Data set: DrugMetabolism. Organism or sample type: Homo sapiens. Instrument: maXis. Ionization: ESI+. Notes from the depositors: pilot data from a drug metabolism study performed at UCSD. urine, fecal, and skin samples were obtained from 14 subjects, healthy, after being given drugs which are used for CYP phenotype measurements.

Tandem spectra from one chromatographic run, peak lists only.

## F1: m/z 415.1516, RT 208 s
142.9359:999 415.1541:228 255.2085:116 133.0981:104 341.0719:68 273.2216:65 123.1154:57 296.8403:57 393.9414:57 274.2256:56 143.9424:54 281.2205:54 161.1102:51 257.0390:50 291.0839:50 172.2015:48 372.1204:48 413.2190:48 144.9346:44 286.1493:42 400.2849:42 256.2039:41 412.3094:41 297.1021:39 380.1693:39 273.0458:35 320.2252:35 375.1699:35

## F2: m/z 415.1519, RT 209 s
142.9379:999 415.1532:319 308.9030:87 287.0540:85 256.2210:67 298.9081:67 340.8304:67 264.1638:52 371.1848:52 320.7551:50

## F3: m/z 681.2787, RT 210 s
299.1383:999 429.1663:961 178.0949:152 431.1793:143 218.7682:140 152.0677:131 463.7711:131 665.2514:125 231.0955:112 300.1683:103 355.9731:103 569.4832:103 213.1661:100 663.2678:100 419.1838:93 471.2074:93 545.1238:93 134.9999:90 390.8742:90 464.9267:90 508.9240:87 543.2402:87 294.8689:84 118.1496:81 366.1320:81 430.1616:81 367.1581:78 365.1646:75

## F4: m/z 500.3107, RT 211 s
464.2808:999 465.2828:196 466.2868:196 201.1609:166 394.9431:143 429.0930:132 464.2271:132 208.0650:108 106.0006:106 149.0930:98 195.1751:87 276.1144:87 302.8219:87 415.2040:87 257.1809:85 421.0071:85 333.0555:79 412.2124:79 433.9820:77 482.3036:74 219.0320:69 385.1178:69 211.1471:66 435.1614:63 121.1012:61 257.2263:61 227.1490:58 255.1967:58

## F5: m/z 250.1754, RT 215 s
250.1762:999 174.9962:75 135.1167:72 220.9402:56 192.9159:54

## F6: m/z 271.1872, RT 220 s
271.1884:999 173.1250:159 255.0928:150 106.0871:121 249.0616:102 256.2646:102

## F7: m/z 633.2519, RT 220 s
633.2480:999 299.1397:512 300.1384:343 427.1496:136 499.0418:133 177.0983:125 296.2624:122 535.0761:113 383.1771:108 283.1369:100 575.1453:100 239.1079:97 429.1630:94 503.0158:94 190.0885:91 191.1167:91 241.0924:91 228.0970:89 271.1419:89 399.1442:89 584.0150:86 256.1128:83 277.8993:83 489.2301:83 540.9019:83 631.4153:80 557.0062:77 196.0949:75

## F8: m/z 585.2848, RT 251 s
299.1378:999 363.7931:112 277.9257:109 473.0987:101 523.6213:99 541.0049:89 80.9501:76 172.1030:76 491.1330:76 434.7402:71 475.2471:71 301.1463:68 382.9492:68 257.1286:61 294.2154:58 526.7880:58 539.0712:58 464.8762:51 244.9483:48 300.1411:48 403.8652:48 567.3495:48 495.1279:46

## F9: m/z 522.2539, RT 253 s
481.2330:999 462.2097:413 482.2278:377 385.2736:357 461.2145:255 173.1302:205 201.1620:202 184.0689:192 520.3449:169 135.0800:132 508.2738:132 271.1604:129 436.4966:129 461.2961:126 117.0695:119 145.1031:119 124.9366:116 461.1779:116 216.0562:109 379.1767:109 206.1535:106 406.7103:106 412.8328:103 184.0486:99 311.2386:99 481.1452:99 171.1176:96 459.4077:96

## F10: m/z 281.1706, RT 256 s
281.1738:999 223.1285:596 265.1457:179 167.0687:155 83.0490:71 265.2197:68 245.2318:60 224.1300:51 279.3341:44

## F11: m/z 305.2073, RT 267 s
305.2056:999 263.1626:102 198.0517:77 204.8772:66 235.1680:66 244.1363:63 299.2663:63 244.8480:61 294.0030:55

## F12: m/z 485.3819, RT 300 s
482.3606:999 340.2590:984 159.1209:731 367.1212:701 483.3196:701 217.1956:671 282.1671:641 193.1587:611 406.3481:597 207.1556:567 409.2932:567 402.3399:552 181.1888:537 271.2244:537 119.0878:522 219.1662:522 421.3658:522 153.1291:507 213.0428:507 363.3282:492 449.3706:492 467.3721:492 171.1323:477 423.3579:477 248.2368:447 223.9286:432 247.2395:432 414.3376:432

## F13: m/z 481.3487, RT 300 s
481.3494:999 479.3732:244 428.1948:220 479.3374:173 291.2335:146 401.3022:132 466.3893:132 339.2502:122 415.3548:122 223.0565:119 252.2010:119 464.3347:112 161.1253:108 327.2267:108 337.2278:102 438.2141:102 313.2504:88 400.7580:88 404.9032:88 423.3500:88 340.2497:85 236.8923:81 421.3037:81 235.1723:78 323.2115:78 413.3360:78 173.1284:75 445.2610:75

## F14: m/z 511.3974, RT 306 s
509.3795:999 491.3680:222 509.2896:208 493.3824:174 215.1800:170 509.2326:170 239.1534:167 376.3416:157 509.5371:140 95.0845:133 191.0634:126 168.0837:123 223.8766:123 329.2750:123 494.4004:119 359.2872:116 367.2845:116 497.3175:116 126.0642:109 193.0570:109 221.1922:109 121.0641:102 228.9882:102 229.1921:102 289.2944:99 419.3447:99 455.3541:99 463.8196:99

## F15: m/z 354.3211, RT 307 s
331.3004:999 354.3159:417 313.2953:195 83.0869:185 332.3072:160 147.0829:150 296.2854:102 349.1659:95 148.0863:90 169.1249:87 113.0799:85 128.1033:82 107.0508:75 75.0184:67 189.1667:67 217.1945:65 131.0858:62 197.0642:62 95.0135:60 271.2575:60 295.2838:60 338.3381:55 223.1631:52 314.2998:50 352.3181:50 108.0879:47 159.1179:47 117.0693:45

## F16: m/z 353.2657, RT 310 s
331.3004:999 353.2604:760 335.2918:515 313.2878:474 75.0246:320 111.0612:215 336.2975:205 168.1859:145 111.1185:141 253.2733:141 81.0723:135 177.1466:131 251.2051:131 308.2946:128 201.1626:124 332.2996:118 189.1614:114 117.0748:111 310.3139:111 320.6779:111 333.2895:111 177.1281:108 313.1287:108 337.3124:108 351.2376:108 113.0735:104 333.1724:98 132.9593:94

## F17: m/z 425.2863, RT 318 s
425.2889:999 387.3284:189 171.0546:81 133.0506:65 367.1985:63 377.3446:61 385.1828:55 387.2348:55 371.2923:54 394.1830:54 168.0499:52 169.0430:52 306.2542:52 223.1022:50 318.2705:44 382.9788:39 336.3230:37 388.3003:37 107.0848:35 365.3354:35 349.1529:30

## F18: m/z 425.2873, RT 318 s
425.2871:999 405.3321:239 403.1639:136 149.1300:116 239.1638:113 158.9642:107 232.0883:107 357.0709:107 391.1371:107 295.2801:100 314.7838:100 271.2356:87 198.8589:84 203.1751:81 186.9474:74 207.1769:74 176.9978:71 295.2455:68 421.8519:65 423.3494:65 226.9146:55

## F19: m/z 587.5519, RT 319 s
587.5482:999 299.1364:71 441.3350:66 585.4151:65 181.1221:56 544.1669:55 459.9254:50 336.8111:46 568.4223:46 405.1892:44 510.1861:43 584.5647:43 517.3793:42 285.0489:40 452.2350:40 495.8788:40 550.3795:40 281.2406:38 286.8535:38 397.3255:38 489.4293:38 121.0964:36 272.9659:36 538.8846:35 547.2974:35 574.2451:35 350.9201:34 549.3676:34

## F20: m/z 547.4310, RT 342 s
545.4187:999 547.4299:486 531.4411:357 545.3641:335 177.1234:268 273.2199:240 283.1247:234 314.8883:234 449.4233:223 525.4106:223 529.4106:223 300.1967:218 305.2440:212 347.2950:212 433.3422:206 318.2432:201 222.1223:195 395.3032:195 266.9938:190 544.4684:190 191.8880:179 259.1222:173 375.2991:167 398.3153:167 483.3760:167 330.1967:162 433.3126:162 397.3138:156

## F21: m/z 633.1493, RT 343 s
633.1498:999 373.1017:155 372.0999:53 355.0685:52 297.0855:50 374.1009:50 178.9648:44 185.0053:42 316.0508:41 354.1627:40 376.1190:38 595.4305:38 149.0437:37 371.0942:37 357.0750:36 191.1393:35 349.1946:34 167.0565:33 465.3755:33 629.5557:33 351.2153:32 429.3252:32 342.2800:31 442.3753:31 578.4526:31 630.4243:31 224.9961:30 348.2023:30

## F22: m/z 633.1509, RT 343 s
633.1507:999 371.0988:93 373.0948:85 357.0724:58 372.0997:54 355.0624:40 356.0663:37 630.4070:37 207.0287:34 224.0645:32 352.1171:32 595.4424:32 631.4504:30 631.4031:28 359.0714:28 374.1019:25 162.1365:25 209.0305:22 225.0535:21 364.0404:21 224.9363:21 353.1538:21 573.4482:21 204.0382:20 432.0974:20 223.0565:20 617.4630:19 268.9952:19

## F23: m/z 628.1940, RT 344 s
355.0711:999 371.1033:694 223.0618:582 372.1052:383 373.0948:303 224.0622:245 281.0498:226 266.9958:200 626.4194:172 391.1792:155 225.0405:147 299.0598:147 285.0062:145 207.0291:126 429.0867:126 359.0308:121 282.0559:115 149.0455:109 314.0757:107 297.0876:100 356.0629:87 331.0977:81 345.9928:81 123.1175:79 229.9931:79 445.1177:75 355.0047:74 301.0647:70

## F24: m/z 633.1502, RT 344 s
633.1501:999 332.1040:140 373.0902:101 630.2409:91 631.4793:87 631.2390:66 372.0977:65 281.2422:57 355.0710:53 631.4249:53 225.0614:50 344.1009:50 331.1000:47 299.0792:45 358.0686:45 371.0934:43 356.0652:42 299.1342:42 226.0365:41 375.0811:40 223.0635:39 373.1270:39 595.4425:38 630.4283:36 235.2016:32 209.0704:31 357.0717:30 431.0969:30

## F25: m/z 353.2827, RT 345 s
353.2823:999 331.2945:266 101.0420:115 295.2019:104 295.2805:102 313.2859:88 349.3200:88 351.1703:80 238.1142:77 117.0733:66 332.2578:66 207.0973:55

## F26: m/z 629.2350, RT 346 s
331.1028:999 629.2432:512 343.1003:442 332.1003:244 626.3196:120 371.0910:104 627.4659:104 344.1060:73 627.2870:60 281.1955:55 223.0559:53 391.2004:53 347.1510:51 287.9999:49 299.1334:49 312.0984:48 228.9989:46 201.1295:45 413.1733:41 253.0925:38 492.2749:38 248.9893:37 153.0015:35 351.2104:35 299.0605:34 313.1421:32 315.2339:32 369.1866:32

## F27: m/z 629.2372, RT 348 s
331.1024:999 629.2375:670 343.1075:597 332.1084:225 371.1080:185 595.4227:169 627.4127:147 445.1168:137 359.0233:134 335.2126:126 200.9910:123 363.2499:112 299.1295:110 251.0948:107 282.0565:104 127.0471:102 350.1913:102 355.0551:102 207.0336:99 592.4080:99 335.1443:94 343.7715:94 283.0347:91 292.0807:91 417.2209:91 369.1492:88 459.1294:88 407.2076:86

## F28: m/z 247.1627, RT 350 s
124.0853:999 148.0851:223 165.1109:155 189.1120:138 107.0617:124 166.1166:119 80.9475:107 125.0875:96 203.1431:93 176.1199:87 212.1414:87 199.9839:85 228.2331:85 247.1635:85 109.0978:71 163.9659:68 228.0430:56 237.0925:48

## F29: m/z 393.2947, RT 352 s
393.2983:999 149.0207:493 184.0732:288 167.0311:153 102.9699:126 282.2530:95 333.1329:83 281.1885:80 391.1581:55

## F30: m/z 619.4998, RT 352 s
617.4725:999 339.2459:246 540.0062:225 337.2294:166 475.9914:126 477.9699:110 541.0094:105 616.4609:101 413.9676:74 340.2560:60 617.4128:55 184.8877:53 617.3423:51 558.0157:50 331.9481:48 325.1297:41 284.8195:40 225.9929:39 290.9247:39 586.4332:39 270.9212:37 186.9607:36 292.9239:35 504.1560:35 371.3598:34 391.9848:34 577.4979:34 227.9252:33

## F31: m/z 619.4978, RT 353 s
617.4745:999 619.4902:981 339.2432:192 540.0010:167 337.2277:147 558.0170:91 340.2504:69 191.9632:59 184.8837:50 477.9900:49 455.9724:47 377.2987:45 337.1477:35 393.9727:35 162.9029:34 175.9464:34 433.3119:33 539.9518:33 541.0211:33 329.9423:32 331.9469:32 331.1659:31 475.9876:31 457.9806:31

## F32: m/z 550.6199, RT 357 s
550.6257:999 298.3448:88 533.4618:87 140.0659:78 500.4465:49 127.0779:45 287.2754:45 548.2200:44 148.1191:42 150.0967:42 386.9805:42 85.0996:41 515.4478:41 403.2882:40 501.2741:37 511.2915:37 163.1126:35 547.4246:35 251.1334:33 274.9249:33 216.9179:31 533.4222:29 311.2946:28 497.4483:28 184.8901:27 280.2362:27 389.3524:27 95.0752:24

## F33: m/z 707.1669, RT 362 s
707.1683:999 361.0296:46 300.0580:44 447.1215:42 644.0161:37 297.0882:32 190.9323:31 266.8470:31 355.0615:31 151.0432:30 372.1016:28 160.8650:25 356.0627:25 542.9886:25 114.0627:23 343.9747:22 433.0771:22 373.0966:21 503.1746:21 261.1804:20 359.0332:20 446.1234:20 417.3561:20 524.8417:20 654.8911:20 431.0735:19 668.2938:19 538.6299:19

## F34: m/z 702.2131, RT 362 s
371.1017:999 223.0613:649 355.0691:541 429.0912:537 373.1051:512 299.0683:483 356.0656:479 266.9977:387 297.0745:387 298.0809:275 445.1200:241 281.0478:221 372.1081:196 664.4514:196 267.9961:191 208.0367:183 272.1892:183 255.1319:179 686.5013:179 642.4716:175 207.0310:171 107.9648:166 663.4601:166 504.7575:162 430.0930:154 431.0664:150 304.9783:146 503.2235:146

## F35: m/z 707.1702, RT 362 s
707.1708:999 357.0677:44 372.1012:40 356.0689:33 355.0685:23 207.0292:22 447.1176:21 299.0604:20 301.0599:20 446.1270:20 705.4789:18 373.0922:17 149.0736:16 371.0995:14 662.8551:14 445.1173:14 705.5497:14 637.3800:13 362.0261:13 375.0728:12 362.9987:12 392.9488:12 228.0333:12 190.9008:11 257.9323:11 430.0800:11 692.2566:11 349.2399:11

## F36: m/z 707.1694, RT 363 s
707.1675:999 371.0949:73 373.0996:45 356.0717:30 357.0685:29 297.0763:27 361.0264:25 226.0614:23 80.9473:22 469.3652:21 241.0343:21 197.0743:20 431.0850:20 289.0377:20 500.2159:20 207.0328:18 450.7979:18 623.5275:18 372.1263:18 269.0049:17 705.5928:17 549.9716:16 560.9901:16 107.9654:16 149.0446:16 369.3542:16 684.0432:16 190.9724:15

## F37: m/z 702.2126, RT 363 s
371.0970:999 355.0714:943 429.0878:720 445.1175:643 373.0984:369 223.0612:343 663.4586:279 446.1173:257 644.0076:253 299.0600:249 372.1046:244 559.5208:232 359.0256:214 297.0787:210 357.0737:189 356.0724:176 339.0425:171 359.2226:171 308.8252:167 226.0521:163 265.0212:159 375.0794:154 397.2214:154 316.0909:150 361.0258:150 633.3908:150 668.4892:150 237.9685:146

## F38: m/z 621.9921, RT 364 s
619.4874:999 339.2505:326 540.0043:248 558.0093:111 340.2462:109 287.9471:99 541.0175:94 289.9398:81 290.9228:81 351.9594:75 239.9268:71 393.9591:69 204.9568:61 478.9967:56 242.8588:55 184.8847:53 243.9297:52 299.8377:52 413.9655:52 458.8059:52 539.9250:52 561.3520:52 561.5233:52 149.1352:50 245.9386:50 343.1258:50 383.2803:50 391.9860:50

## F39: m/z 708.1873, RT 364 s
451.9122:999 244.8426:856 243.2468:815 591.5568:775 613.6362:693 312.8491:672 544.3218:672 232.8942:652 284.8077:652 351.1035:652 403.0606:652 218.9245:611 261.0982:611 326.8860:611 663.4307:611 675.4041:611 705.4236:611 431.0923:570 524.0432:570 216.9214:550 240.8591:550 463.7979:550 526.1552:530 677.3470:530 198.8622:510 413.8063:510 177.1206:489 448.1279:489

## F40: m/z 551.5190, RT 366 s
551.5188:999 313.2812:756 489.4728:621 281.2921:504 80.9497:441 535.4684:414 162.0271:387 549.3616:387 138.9051:378 377.3666:351 409.1002:333 188.9104:315 117.9617:306 273.7805:297 193.1214:288 295.2776:288 296.0898:288 530.4741:288 184.8921:279 296.2614:279 549.4077:270 297.2872:261 342.7641:261 132.9806:252 196.0877:252 270.0590:252 485.4355:234 327.2264:216

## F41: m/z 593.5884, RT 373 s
593.5947:999 310.3076:350 309.3268:306 328.3392:215 80.9484:143 327.3303:130 143.1480:113 591.4552:111 591.3286:104 206.8897:100 258.8285:98 591.3661:91 590.4625:82 237.1029:80 405.0253:80 213.1048:78 533.1143:76 140.9063:74 242.8452:74 389.0807:74 460.6743:74 520.0323:74 339.2553:72 528.9952:72 317.2076:70 107.9646:67 312.2720:67 491.9252:67

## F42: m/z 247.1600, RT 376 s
124.0864:999 125.0919:190 107.0624:130 148.0782:90 206.1398:72 80.9458:60 182.9667:49

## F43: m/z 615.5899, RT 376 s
254.0995:999 347.7776:883 284.8168:767 418.8010:743 540.4740:743 613.5033:743 559.5062:720 326.7214:697 612.3660:697 256.8192:674 295.1819:674 217.0439:651 395.2152:627 369.8078:581 80.9477:558 358.9955:535 423.7458:535 472.2152:535 283.8329:511 285.8327:511 355.9395:511 447.3778:488 247.9312:441 354.0212:418 226.9223:395 589.5197:372

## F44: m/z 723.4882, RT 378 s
685.4384:999 686.4390:276 663.4642:105 607.3920:51 495.2638:48 664.4716:47 496.2733:47 551.3215:38 184.0749:34 687.4332:34

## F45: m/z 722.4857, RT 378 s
685.4368:999 686.4393:378 663.4542:245 664.4476:143 607.3862:108 551.3316:106 608.3986:104 703.4710:55 495.2663:45 685.2431:44 384.1465:43 552.3329:42 551.2626:42 687.4515:38 251.1230:34 676.6622:32

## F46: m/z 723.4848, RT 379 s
685.4356:999 686.4392:288 663.4601:119 664.4595:67 687.4417:63 551.3297:62 495.2677:59 607.3790:52

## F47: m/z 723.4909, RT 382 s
685.4346:999 686.4411:258 663.4584:173 664.4546:127 607.3889:75 687.4384:66 608.3856:64 495.2777:49 551.3336:45 383.1383:41

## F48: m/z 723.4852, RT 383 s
685.4377:999 686.4401:290 663.4518:108 495.2626:65 607.3867:48 687.4329:44 608.3890:43 551.3214:39

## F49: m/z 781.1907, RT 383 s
781.1887:999 184.0665:103 355.0704:84 371.0951:82 223.0639:61 282.0491:60 359.0343:51 361.0272:48 663.4692:48 372.1053:43 360.0241:43 431.0844:39 373.0973:38 504.1097:37 429.0907:32 446.1140:31 359.0708:29 397.3020:29 357.0626:29 445.1239:29 254.8197:28 342.7844:28 98.9593:27 551.4955:27 778.2318:27 116.1106:27 355.8264:27 564.2241:27

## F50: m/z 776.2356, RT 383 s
355.0691:999 371.1028:847 297.0844:513 356.0689:513 281.0481:347 776.2419:341 357.0679:284 445.1219:281 447.1248:281 360.0273:271 301.0590:258 429.0972:228 359.0221:212 373.0852:208 341.0157:195 503.1120:189 225.0522:182 86.0956:179 583.5463:169 266.9969:165 268.0106:162 282.0444:162 381.2967:162 110.0705:159 742.2147:149 446.1101:146 363.0402:139 372.0900:139

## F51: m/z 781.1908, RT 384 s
781.1888:999 373.0990:95 372.1133:80 448.1165:78 124.0844:67 224.0670:46 446.1208:42 371.1068:39 447.1368:39 356.0807:38 445.1199:38 268.0014:37 355.0682:37 299.0599:35 300.0665:35 520.1443:32 777.5472:32 449.1138:31 306.9102:28 266.9989:27 140.0695:26 308.8908:26 430.0896:26 743.2189:26 357.0643:24 216.9202:23 341.0244:23 363.9360:23
